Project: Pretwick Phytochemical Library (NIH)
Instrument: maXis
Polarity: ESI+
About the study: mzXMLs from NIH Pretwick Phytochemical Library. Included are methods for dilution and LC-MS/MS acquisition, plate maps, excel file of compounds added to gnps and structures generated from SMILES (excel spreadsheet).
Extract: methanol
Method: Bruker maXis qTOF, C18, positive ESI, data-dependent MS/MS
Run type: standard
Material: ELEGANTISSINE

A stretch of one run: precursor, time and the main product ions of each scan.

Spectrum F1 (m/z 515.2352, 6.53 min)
115.021/612 127.158/398 140.093/490 143.019/1000 156.951/398 375.665/500 383.151/388 435.249/408 447.223/408 499.872/571

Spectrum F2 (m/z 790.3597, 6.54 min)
158.964/244 242.931/265 251.123/213 453.037/217 536.007/191 537.394/1000 538.263/239 538.396/583 539.405/309 591.362/204

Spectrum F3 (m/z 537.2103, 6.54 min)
120.001/671 186.081/553 267.931/513 307.825/684 340.007/526 357.143/526 369.209/1000 417.346/539 525.073/618 535.339/618

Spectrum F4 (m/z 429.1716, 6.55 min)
107.083/415 184.032/480 185.883/480 264.836/506 297.133/675 297.744/662 311.283/1000 312.304/415 324.370/636 427.309/480

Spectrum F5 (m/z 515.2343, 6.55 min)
104.996/309 121.028/324 121.065/309 135.021/288 143.019/1000 161.024/374 210.901/475 224.204/353 371.162/432 512.809/338

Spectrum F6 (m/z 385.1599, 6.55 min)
125.059/813 148.898/813 152.107/708 167.959/1000 175.032/750 183.050/938 186.095/729 193.910/729 308.251/834 309.210/958

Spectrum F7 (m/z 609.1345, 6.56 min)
138.133/790 168.977/667 304.125/1000 324.865/807 359.766/790 371.152/667 399.170/913 560.075/807 607.401/702 607.439/684

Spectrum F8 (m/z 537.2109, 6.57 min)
205.080/943 210.064/981 286.792/924 321.066/1000 333.189/904 364.078/924 369.234/827 370.202/943 455.322/846 513.187/1000

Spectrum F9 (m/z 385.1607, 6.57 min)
109.062/550 133.067/717 151.967/783 154.027/817 223.099/867 255.971/600 324.319/583 366.772/1000 379.465/667 383.025/567

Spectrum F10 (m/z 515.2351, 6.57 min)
115.023/355 133.030/239 137.847/154 143.017/1000 144.022/162 179.033/185 182.074/158 244.226/170 342.282/166 382.850/158

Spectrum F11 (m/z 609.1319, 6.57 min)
276.018/703 285.133/782 316.188/657 321.701/844 371.164/782 389.043/688 447.962/766 453.799/657 537.396/1000 607.381/640

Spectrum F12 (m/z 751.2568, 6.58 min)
341.292/296 448.401/327 505.113/327 537.394/283 571.659/283 693.795/321 696.367/302 709.377/1000 710.366/434 711.372/604

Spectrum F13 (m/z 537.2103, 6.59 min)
134.986/1000 200.872/917 202.135/867 249.112/917 278.145/667 318.305/700 349.106/867 359.867/750 370.218/733 504.845/833

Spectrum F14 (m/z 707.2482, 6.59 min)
145.957/786 196.081/839 197.001/1000 198.979/857 372.346/875 456.848/821 525.288/768 568.495/732 635.009/821 685.501/804

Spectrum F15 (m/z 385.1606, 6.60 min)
95.097/792 116.051/302 133.071/585 159.982/585 297.157/886 313.198/717 320.029/528 343.259/491 364.952/547 365.313/1000

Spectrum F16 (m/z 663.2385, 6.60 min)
155.014/746 224.123/818 244.908/746 311.246/763 384.140/891 481.250/1000 498.430/818 536.822/746 620.072/873 646.081/1000

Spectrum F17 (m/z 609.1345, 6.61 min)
108.957/800 175.153/900 183.115/860 293.361/1000 298.305/680 337.220/740 471.163/780 605.432/820 606.416/700 607.361/840

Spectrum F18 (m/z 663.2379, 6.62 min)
201.141/750 255.933/1000 312.892/800 316.181/733 361.239/750 361.924/767 481.250/900 521.894/866 577.389/866 602.090/816

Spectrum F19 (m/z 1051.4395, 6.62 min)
377.661/20 472.749/21 516.819/22 517.765/26 537.393/1000 537.666/24 538.400/383 539.397/159 540.393/28 774.360/25

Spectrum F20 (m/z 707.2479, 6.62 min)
175.095/635 200.943/619 317.251/1000 357.150/651 387.133/619 413.868/714 441.177/714 537.393/635 579.332/635 637.414/619

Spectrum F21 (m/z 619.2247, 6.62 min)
181.031/479 240.956/1000 273.044/405 435.759/397 537.387/512 550.712/430 577.344/413 578.346/603 588.499/479 616.420/397

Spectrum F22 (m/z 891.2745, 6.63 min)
214.959/327 296.766/292 315.057/292 371.178/292 390.324/286 489.834/303 537.390/1000 538.407/411 574.819/268 671.922/292

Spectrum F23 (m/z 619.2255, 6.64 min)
107.970/662 121.070/676 240.960/971 249.027/780 347.356/750 432.123/824 437.216/1000 460.002/824 461.796/706 538.402/691

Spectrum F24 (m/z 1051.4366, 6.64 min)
265.948/20 375.024/19 492.883/19 509.259/22 536.161/20 537.166/23 537.392/1000 538.393/345 538.663/20 539.396/148

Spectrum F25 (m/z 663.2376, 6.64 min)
132.986/886 175.029/773 371.809/679 388.749/736 396.407/736 407.881/717 533.512/679 538.414/679 618.423/755 636.741/1000

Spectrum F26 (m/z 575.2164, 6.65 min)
168.945/723 183.082/754 193.060/815 277.031/723 347.249/677 360.816/693 382.002/754 393.196/615 518.621/1000 567.826/754

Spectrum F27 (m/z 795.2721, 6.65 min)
283.147/562 337.125/488 372.166/588 395.191/588 425.209/500 481.073/750 485.825/650 537.394/1000 537.400/675 540.170/512

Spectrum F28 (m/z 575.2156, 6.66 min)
158.017/333 265.118/333 287.143/362 348.062/333 362.982/406 375.213/348 393.209/1000 465.049/370 478.131/370 541.773/355

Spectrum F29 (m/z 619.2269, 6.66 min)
107.968/618 180.996/632 185.897/777 240.952/553 242.966/1000 273.153/605 385.171/579 488.303/645 537.410/658 613.627/566

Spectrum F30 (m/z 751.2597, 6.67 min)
149.027/339 213.086/293 223.085/287 251.063/362 494.869/293 573.246/270 693.329/454 709.378/1000 710.371/799 711.375/448
